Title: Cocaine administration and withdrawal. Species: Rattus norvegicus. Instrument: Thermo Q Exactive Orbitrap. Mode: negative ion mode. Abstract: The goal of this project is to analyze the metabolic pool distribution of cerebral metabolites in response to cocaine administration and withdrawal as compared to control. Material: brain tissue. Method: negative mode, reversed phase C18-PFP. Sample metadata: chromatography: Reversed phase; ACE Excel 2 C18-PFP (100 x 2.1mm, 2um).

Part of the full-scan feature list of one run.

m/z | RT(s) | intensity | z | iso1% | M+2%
774.8 | 339 | 9.6e3 | 1 | 70 | -
418.9 | 339 | 8.3e3 | - | - | -
938.9 | 339 | 7.6e3 | - | - | -
91.0 | 340 | 4.0e4 | - | - | -
979.5 | 340 | 3.1e4 | - | - | -
543.8 | 340 | 2.6e4 | - | - | -
367.0 | 340 | 2.4e4 | - | - | -
227.3 | 340 | 2.2e4 | - | - | -
796.3 | 340 | 2.1e4 | - | - | -
441.1 | 340 | 2.1e4 | - | - | -
379.2 | 340 | 1.9e4 | - | - | -
631.4 | 340 | 1.8e4 | - | - | -
732.5 | 340 | 1.4e4 | - | - | -
415.2 | 340 | 1.2e4 | - | - | -
791.3 | 340 | 1.2e4 | - | - | -
975.4 | 340 | 1.2e4 | - | - | -
235.2 | 340 | 1.1e4 | - | - | -
640.0 | 340 | 8.6e3 | - | - | -
135.0 | 340 | 7.6e3 | - | - | -
839.5 | 340 | 7.5e3 | - | - | -
584.9 | 340 | 6.8e3 | - | - | -
236.3 | 340 | 6.5e3 | - | - | -
264.1 | 340 | 6.5e3 | - | - | -
349.2 | 340 | 5.8e4 | - | - | -
271.3 | 340 | 4.5e4 | - | - | -
350.1 | 340 | 2.7e4 | - | - | -
377.2 | 340 | 2.4e4 | - | - | -
537.6 | 340 | 2.3e4 | - | - | -
500.3 | 340 | 2.1e4 | - | - | -
915.1 | 340 | 1.9e4 | - | - | -
904.1 | 340 | 1.6e4 | - | - | -
836.5 | 340 | 1.4e4 | - | - | -
201.1 | 340 | 1.1e4 | - | - | -
663.5 | 340 | 8.4e3 | - | - | -
167.1 | 340 | 8.2e3 | - | - | -
678.3 | 340 | 7.0e3 | - | - | -
163.1 | 340 | 6.8e3 | - | - | -
779.4 | 340 | 6.0e3 | - | - | -
391.5 | 340 | 4.7e4 | - | - | -
823.9 | 340 | 1.8e4 | - | - | -
773.7 | 340 | 1.5e4 | - | - | -
842.3 | 340 | 1.2e4 | - | - | -
695.6 | 340 | 1.0e4 | - | - | -
713.2 | 340 | 1.0e4 | - | - | -
323.3 | 340 | 1.0e4 | - | - | -
396.7 | 340 | 8.5e3 | - | - | -
684.9 | 340 | 8.4e3 | - | - | -
931.0 | 341 | 5.7e4 | 1 | 77 | 20
971.3 | 341 | 5.5e4 | 1 | 77 | -
993.0 | 341 | 2.3e4 | - | - | -
536.6 | 341 | 2.2e4 | - | - | -
953.5 | 341 | 1.8e4 | - | - | -
687.4 | 341 | 1.6e4 | - | - | -
944.5 | 341 | 1.4e4 | - | - | -
827.9 | 341 | 1.4e4 | - | - | -
866.5 | 341 | 1.3e4 | - | - | -
782.9 | 341 | 1.2e4 | - | - | -
615.4 | 341 | 9.9e3 | - | - | -
513.6 | 341 | 9.0e3 | - | - | -
818.6 | 341 | 8.9e3 | - | - | -
215.2 | 341 | 6.6e3 | - | - | -
637.5 | 341 | 4.0e4 | 1 | 49 | -
984.6 | 341 | 3.5e4 | - | - | -
528.3 | 341 | 2.3e4 | - | - | -
790.6 | 341 | 2.2e4 | - | - | -
914.3 | 341 | 2.2e4 | - | - | -
603.5 | 341 | 2.1e4 | - | - | -
588.3 | 341 | 2.1e4 | - | - | -
855.0 | 341 | 1.8e4 | - | - | -
913.4 | 341 | 1.5e4 | - | - | -
995.3 | 341 | 1.4e4 | - | - | -
484.4 | 341 | 1.4e4 | - | - | -
467.5 | 341 | 1.1e4 | - | - | -
819.8 | 341 | 1.1e4 | - | - | -
983.3 | 341 | 1.0e4 | - | - | -
435.4 | 341 | 9.6e3 | - | - | -
169.1 | 341 | 8.7e3 | - | - | -
622.7 | 341 | 7.9e3 | - | - | -
536.0 | 342 | 4.2e4 | - | - | -
967.2 | 342 | 2.5e4 | 1 | 49 | -
903.3 | 342 | 1.8e4 | - | - | -
650.7 | 342 | 1.8e4 | - | - | -
870.6 | 342 | 1.4e4 | - | - | -
916.2 | 342 | 1.4e4 | - | - | -
864.2 | 342 | 1.3e4 | - | - | -
549.8 | 342 | 1.3e4 | - | - | -
530.2 | 342 | 1.2e4 | - | - | -
344.0 | 342 | 1.2e4 | - | - | -
927.4 | 342 | 1.2e4 | - | - | -
85.0 | 342 | 1.2e4 | - | - | -
436.4 | 342 | 1.2e4 | - | - | -
897.3 | 342 | 1.1e4 | - | - | -
521.6 | 342 | 1.0e4 | - | - | -
986.9 | 342 | 9.7e3 | - | - | -
579.0 | 342 | 8.1e3 | - | - | -
590.2 | 342 | 7.2e3 | - | - | -
327.4 | 342 | 5.4e4 | - | - | -
810.7 | 342 | 4.3e4 | - | - | -
632.7 | 342 | 2.9e4 | - | - | -
850.4 | 342 | 2.5e4 | - | - | -
157.2 | 342 | 1.8e4 | - | - | -
433.3 | 342 | 1.7e4 | 1 | 43 | -
552.3 | 342 | 1.1e4 | - | - | -
490.8 | 342 | 1.1e4 | - | - | -
688.6 | 342 | 1.0e4 | - | - | -
306.3 | 342 | 9.1e3 | - | - | -
636.8 | 342 | 8.9e3 | - | - | -
690.2 | 342 | 8.4e3 | - | - | -
918.2 | 342 | 8.0e3 | - | - | -
441.4 | 342 | 7.3e3 | - | - | -
843.8 | 342 | 6.0e3 | - | - | -
334.5 | 342 | 3.1e4 | - | - | -
894.9 | 342 | 2.6e4 | - | - | -
881.5 | 342 | 2.4e4 | 1 | 62 | -
564.1 | 342 | 2.1e4 | 1 | 42 | -
522.5 | 342 | 1.8e4 | - | - | -
225.2 | 342 | 1.2e4 | - | - | -
921.7 | 342 | 1.1e4 | - | - | -
817.6 | 342 | 1.1e4 | - | - | -
728.7 | 342 | 1.1e4 | - | - | -
641.5 | 342 | 9.3e3 | - | - | -
680.9 | 342 | 8.2e3 | - | - | -
294.3 | 342 | 6.7e3 | - | - | -
744.4 | 342 | 6.6e3 | - | - | -
492.4 | 343 | 5.1e4 | 1 | 32 | -
899.4 | 343 | 4.7e4 | - | - | -
325.3 | 343 | 2.7e4 | - | - | -
460.4 | 343 | 2.6e4 | - | - | -
809.8 | 343 | 2.4e4 | - | - | -
449.5 | 343 | 2.0e4 | 1 | 25 | -
293.2 | 343 | 1.9e4 | - | - | -
550.3 | 343 | 1.5e4 | 1 | 26 | -
797.7 | 343 | 1.1e4 | - | - | -
878.1 | 343 | 1.0e4 | - | - | -
159.1 | 343 | 9.7e3 | - | - | -
358.4 | 343 | 8.5e3 | - | - | -
730.1 | 343 | 7.3e3 | - | - | -
602.3 | 343 | 6.9e3 | - | - | -
369.2 | 343 | 3.3e4 | - | - | -
795.9 | 343 | 3.2e4 | - | - | -
542.2 | 343 | 1.9e4 | - | - | -
998.3 | 343 | 8.7e3 | - | - | -
546.4 | 343 | 6.5e3 | - | - | -
714.8 | 343 | 6.2e3 | - | - | -
846.6 | 343 | 3.7e4 | - | - | -
543.4 | 343 | 3.4e4 | - | - | -
385.4 | 343 | 1.6e4 | - | - | -
898.5 | 343 | 1.3e4 | - | - | -
925.2 | 343 | 1.2e4 | - | - | -
105.1 | 343 | 6.3e3 | - | - | -
547.8 | 343 | 6.1e3 | - | - | -
280.7 | 344 | 4.6e4 | - | - | -
378.4 | 344 | 1.5e4 | - | - | -
401.1 | 344 | 1.2e4 | - | - | -
628.3 | 344 | 1.1e4 | - | - | -
500.3 | 344 | 1.1e4 | - | - | -
925.5 | 344 | 1.1e4 | - | - | -
670.7 | 344 | 6.4e3 | - | - | -
343.3 | 344 | 2.9e4 | - | - | -
395.2 | 344 | 2.8e4 | - | - | -
649.8 | 344 | 2.7e4 | - | - | -
285.4 | 344 | 2.1e4 | - | - | -
326.2 | 344 | 1.8e4 | - | - | -
321.5 | 344 | 1.4e4 | - | - | -
671.7 | 344 | 1.3e4 | - | - | -
656.6 | 344 | 1.1e4 | - | - | -
584.7 | 344 | 9.8e3 | - | - | -
919.2 | 344 | 9.4e3 | - | - | -
485.5 | 344 | 9.3e3 | - | - | -
723.7 | 344 | 6.5e3 | - | - | -
672.8 | 345 | 3.7e4 | - | - | -
796.7 | 345 | 2.6e4 | - | - | -
363.0 | 345 | 2.3e4 | - | - | -
473.3 | 345 | 1.9e4 | - | - | -
411.6 | 345 | 1.2e4 | - | - | -
880.0 | 345 | 8.8e3 | - | - | -
123.1 | 345 | 7.6e3 | - | - | -
347.4 | 345 | 5.8e4 | - | - | -
560.6 | 345 | 4.7e4 | - | - | -
760.8 | 345 | 3.5e4 | - | - | -
275.2 | 345 | 3.3e4 | - | - | -
457.3 | 345 | 3.2e4 | - | - | -
363.3 | 345 | 2.8e4 | - | - | -
730.9 | 345 | 2.5e4 | - | - | -
578.4 | 345 | 2.5e4 | - | - | -
623.8 | 345 | 1.7e4 | - | - | -
430.5 | 345 | 1.5e4 | - | - | -
729.5 | 345 | 1.5e4 | - | - | -
576.2 | 345 | 1.2e4 | - | - | -
733.3 | 345 | 1.1e4 | - | - | -
910.4 | 345 | 1.1e4 | - | - | -
205.2 | 345 | 1.0e4 | - | - | -
653.7 | 345 | 6.9e3 | - | - | -
574.2 | 346 | 5.3e4 | - | - | -
257.4 | 346 | 2.2e4 | - | - | -
304.7 | 346 | 2.1e4 | - | - | -
528.4 | 346 | 2.1e4 | - | - | -
666.9 | 346 | 1.8e4 | - | - | -
233.3 | 346 | 1.6e4 | - | - | -
489.3 | 346 | 1.5e4 | - | - | -
585.9 | 346 | 1.4e4 | - | - | -
639.6 | 346 | 1.2e4 | - | - | -
700.7 | 346 | 1.2e4 | - | - | -
657.7 | 346 | 1.1e4 | - | - | -
822.5 | 346 | 9.3e3 | - | - | -
845.8 | 346 | 2.3e4 | - | - | -
687.7 | 346 | 2.3e4 | - | - | -
616.4 | 346 | 2.2e4 | - | - | -
630.0 | 346 | 1.5e4 | - | - | -
397.4 | 346 | 1.1e4 | - | - | -
520.5 | 346 | 1.0e4 | - | - | -
449.6 | 346 | 6.5e3 | - | - | -
350.3 | 346 | 5.0e4 | - | - | -
997.3 | 346 | 3.3e4 | 1 | 32 | -
496.4 | 346 | 3.3e4 | 1 | 36 | -
860.1 | 346 | 2.9e4 | - | - | -
400.5 | 346 | 2.6e4 | 1 | 28 | -
542.2 | 346 | 2.2e4 | - | - | -
684.8 | 346 | 1.4e4 | - | - | -
667.5 | 346 | 1.4e4 | - | - | -
846.9 | 347 | 5.8e4 | - | - | -
870.2 | 347 | 3.0e4 | - | - | -
850.5 | 347 | 2.5e4 | - | - | -
380.2 | 347 | 2.0e4 | - | - | -
878.1 | 347 | 1.5e4 | - | - | -
866.5 | 347 | 1.4e4 | - | - | -
524.4 | 347 | 1.4e4 | - | - | -
947.1 | 347 | 1.0e4 | - | - | -
921.5 | 347 | 9.2e3 | - | - | -
663.9 | 347 | 5.3e4 | - | - | -
554.2 | 347 | 3.9e4 | - | - | -
726.7 | 347 | 3.8e4 | 1 | 63 | -
549.8 | 347 | 3.6e4 | - | - | -
601.4 | 347 | 3.6e4 | - | - | -
789.7 | 347 | 3.3e4 | - | - | -
926.5 | 347 | 3.3e4 | 1 | 76 | -
871.4 | 347 | 3.1e4 | - | - | -
461.5 | 347 | 2.4e4 | - | - | -
522.7 | 347 | 2.3e4 | - | - | -
519.5 | 347 | 2.2e4 | - | - | -
659.1 | 347 | 2.0e4 | - | - | -
952.3 | 347 | 2.0e4 | - | - | -
758.7 | 347 | 1.9e4 | - | - | -
698.3 | 347 | 1.9e4 | 1 | 62 | -
685.7 | 347 | 1.6e4 | - | - | -
731.8 | 347 | 1.5e4 | - | - | -
189.2 | 347 | 1.4e4 | - | - | -
631.9 | 347 | 1.4e4 | - | - | -
775.7 | 347 | 9.6e3 | - | - | -
933.6 | 347 | 9.2e3 | - | - | -
398.3 | 347 | 9.2e3 | - | - | -
414.2 | 347 | 9.0e3 | - | - | -
999.7 | 347 | 8.7e3 | - | - | -
442.5 | 347 | 7.4e3 | - | - | -
970.7 | 347 | 7.3e3 | - | - | -
469.4 | 347 | 5.9e3 | - | - | -
271.3 | 347 | 6.1e4 | - | - | -
387.2 | 347 | 5.8e4 | - | - | -
334.3 | 347 | 4.5e4 | - | - | -
329.3 | 347 | 4.5e4 | - | - | -
296.3 | 347 | 4.2e4 | - | - | -
550.2 | 347 | 4.1e4 | - | - | -
447.5 | 347 | 4.0e4 | - | - | -
535.5 | 347 | 3.5e4 | - | - | -
707.4 | 347 | 3.2e4 | - | - | -
501.4 | 347 | 3.0e4 | - | - | -
561.5 | 347 | 2.9e4 | - | - | -
603.1 | 347 | 2.8e4 | - | - | -
135.0 | 347 | 2.1e4 | - | - | -
656.9 | 347 | 2.0e4 | - | - | -
272.4 | 347 | 2.0e4 | - | - | -
439.5 | 347 | 1.9e4 | - | - | -
943.5 | 347 | 1.8e4 | - | - | -
440.6 | 347 | 1.7e4 | - | - | -
638.0 | 347 | 1.7e4 | - | - | -
966.0 | 347 | 1.6e4 | - | - | -
721.7 | 347 | 1.5e4 | - | - | -
243.2 | 347 | 1.5e4 | - | - | -
295.4 | 347 | 1.4e4 | - | - | -
413.3 | 347 | 1.1e4 | - | - | -
677.8 | 347 | 9.0e3 | - | - | -
713.8 | 347 | 7.5e3 | - | - | -
221.1 | 347 | 7.4e3 | - | - | -
922.1 | 347 | 6.6e3 | - | - | -
312.9 | 348 | 5.8e4 | - | - | -
894.8 | 348 | 4.1e4 | - | - | -
173.0 | 348 | 2.9e4 | - | - | -
691.2 | 348 | 2.7e4 | - | - | -
728.9 | 348 | 2.6e4 | - | - | -
633.6 | 348 | 2.6e4 | - | - | -
708.3 | 348 | 2.4e4 | - | - | -
348.4 | 348 | 2.2e4 | - | - | -
411.3 | 348 | 2.1e4 | - | - | -
971.4 | 348 | 1.7e4 | - | - | -
719.5 | 348 | 1.5e4 | - | - | -
773.7 | 348 | 1.4e4 | - | - | -
716.4 | 348 | 1.1e4 | - | - | -
748.4 | 348 | 8.6e3 | - | - | -
308.4 | 348 | 8.6e3 | - | - | -
937.7 | 348 | 8.3e3 | - | - | -
747.4 | 348 | 7.9e3 | - | - | -
321.4 | 348 | 7.6e3 | - | - | -
217.2 | 348 | 5.9e3 | - | - | -
673.8 | 348 | 3.3e4 | - | - | -
694.5 | 348 | 2.4e4 | - | - | -
916.3 | 348 | 2.2e4 | - | - | -
634.7 | 348 | 1.8e4 | - | - | -
523.5 | 348 | 1.8e4 | - | - | -
821.4 | 348 | 1.6e4 | - | - | -
499.3 | 348 | 1.5e4 | - | - | -
321.1 | 348 | 1.5e4 | - | - | -
934.3 | 348 | 1.1e4 | - | - | -
354.5 | 348 | 9.1e3 | - | - | -
486.4 | 348 | 6.2e3 | - | - | -
858.6 | 349 | 5.2e4 | - | - | -
846.3 | 349 | 4.1e4 | - | - | -
902.3 | 349 | 4.1e4 | - | - | -
462.3 | 349 | 3.4e4 | - | - | -
978.6 | 349 | 2.6e4 | - | - | -
958.0 | 349 | 2.3e4 | 1 | 67 | -
981.2 | 349 | 1.5e4 | - | - | -
854.3 | 349 | 1.5e4 | - | - | -
715.4 | 349 | 1.4e4 | - | - | -
671.5 | 349 | 1.2e4 | - | - | -
806.8 | 349 | 9.8e3 | - | - | -
441.5 | 349 | 9.6e3 | - | - | -
942.0 | 349 | 9.4e3 | - | - | -
817.6 | 349 | 8.7e3 | - | - | -
229.2 | 349 | 6.6e3 | - | - | -
833.4 | 349 | 6.0e4 | - | - | -
504.4 | 349 | 2.6e4 | 1 | 33 | -
819.6 | 349 | 2.2e4 | - | - | -
869.7 | 349 | 2.0e4 | - | - | -
954.5 | 349 | 1.1e4 | - | - | -
807.5 | 349 | 9.5e3 | - | - | -
977.8 | 349 | 8.7e3 | - | - | -
449.2 | 349 | 8.1e3 | - | - | -
823.5 | 349 | 7.7e3 | - | - | -
325.3 | 349 | 4.1e4 | - | - | -
361.4 | 349 | 3.2e4 | - | - | -
891.2 | 349 | 2.1e4 | 1 | 51 | -
596.3 | 349 | 1.9e4 | - | - | -
360.7 | 349 | 1.8e4 | - | - | -
607.2 | 349 | 1.4e4 | - | - | -
437.5 | 349 | 1.4e4 | - | - | -
915.5 | 349 | 1.4e4 | - | - | -
362.4 | 349 | 1.3e4 | - | - | -
515.2 | 349 | 1.2e4 | - | - | -
795.4 | 349 | 1.2e4 | - | - | -
985.2 | 349 | 1.2e4 | - | - | -
668.3 | 349 | 1.1e4 | - | - | -
538.5 | 349 | 9.9e3 | - | - | -
451.4 | 349 | 9.2e3 | - | - | -
962.6 | 349 | 7.9e3 | - | - | -
763.7 | 349 | 7.2e3 | - | - | -
865.8 | 349 | 7.2e3 | - | - | -
734.7 | 349 | 6.9e3 | - | - | -
483.4 | 349 | 6.8e3 | - | - | -
223.2 | 349 | 6.5e3 | - | - | -
149.1 | 349 | 6.1e3 | - | - | -
187.2 | 349 | 6.0e3 | - | - | -
326.3 | 350 | 4.6e4 | - | - | -
896.0 | 350 | 3.9e4 | - | - | -
870.6 | 350 | 3.2e4 | - | - | -
884.3 | 350 | 2.8e4 | - | - | -
701.5 | 350 | 2.4e4 | - | - | -
899.3 | 350 | 2.2e4 | - | - | -
682.6 | 350 | 2.0e4 | - | - | -
651.9 | 350 | 2.0e4 | 1 | 38 | -
787.6 | 350 | 1.7e4 | - | - | -
912.5 | 350 | 1.6e4 | - | - | -
199.1 | 350 | 1.6e4 | - | - | -
674.9 | 350 | 1.5e4 | - | - | -
614.3 | 350 | 1.4e4 | - | - | -
697.6 | 350 | 1.4e4 | - | - | -
537.6 | 350 | 1.4e4 | - | - | -
628.9 | 350 | 1.1e4 | - | - | -
498.5 | 350 | 1.1e4 | - | - | -
844.7 | 350 | 8.0e3 | - | - | -
248.2 | 350 | 7.8e3 | - | - | -
582.1 | 350 | 5.5e4 | - | - | -
900.3 | 350 | 5.5e4 | - | - | -
717.6 | 350 | 5.0e4 | - | - | -
379.2 | 350 | 5.0e4 | - | - | -
583.1 | 350 | 3.5e4 | - | - | -
881.5 | 350 | 3.0e4 | 1 | 84 | -
683.1 | 350 | 3.0e4 | - | - | -
309.2 | 350 | 2.6e4 | - | - | -
412.7 | 350 | 2.4e4 | - | - | -
655.3 | 350 | 2.1e4 | - | - | -
625.4 | 350 | 2.0e4 | - | - | -
911.2 | 350 | 1.9e4 | - | - | -
654.1 | 350 | 1.9e4 | - | - | -
412.1 | 350 | 1.9e4 | - | - | -
941.5 | 350 | 1.7e4 | 1 | 85 | -
822.3 | 350 | 1.6e4 | - | - | -
818.4 | 350 | 1.4e4 | - | - | -
413.7 | 350 | 1.4e4 | - | - | -
247.3 | 350 | 1.3e4 | - | - | -
219.1 | 350 | 1.3e4 | - | - | -
